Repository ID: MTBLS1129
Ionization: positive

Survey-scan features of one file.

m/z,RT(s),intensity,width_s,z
727.247,235,2.4e3,3,-
810.597,236,4.1e3,9,-
785.589,236,6.3e3,7,-
784.580,236,6.2e3,16,-
477.109,236,5.9e3,2,-
722.189,236,5.0e3,3,-
724.992,236,4.9e3,2,-
813.327,236,4.7e3,2,-
783.570,236,4.1e3,11,-
725.847,236,4.1e3,2,-
255.068,236,4.0e3,2,-
499.088,236,3.2e3,2,-
786.598,236,8.0e3,19,1
784.586,236,6.8e3,9,-
301.076,236,6.0e3,3,-
723.191,236,1.7e4,6,-
756.548,236,4.0e3,3,-
898.111,237,5.8e3,3,-
836.142,237,2.6e3,3,-
237.002,237,2.5e3,2,-
898.246,237,4.5e3,3,-
762.603,237,4.4e3,3,-
962.417,237,4.2e3,2,-
830.537,237,3.1e3,2,-
832.464,237,2.9e3,2,-
946.312,237,1.9e4,3,-
946.503,237,1.6e4,7,-
759.402,237,6.5e3,2,-
740.077,237,4.6e3,5,-
781.557,237,4.6e3,7,-
740.188,237,4.0e3,5,-
724.722,237,3.9e3,2,-
762.592,237,3.7e3,3,-
703.569,237,3.3e3,4,-
797.375,238,1.4e4,2,-
946.626,238,1.0e4,5,-
723.654,238,4.8e3,6,-
892.122,238,3.7e3,4,-
759.570,238,8.3e3,18,-
759.256,238,5.8e3,4,-
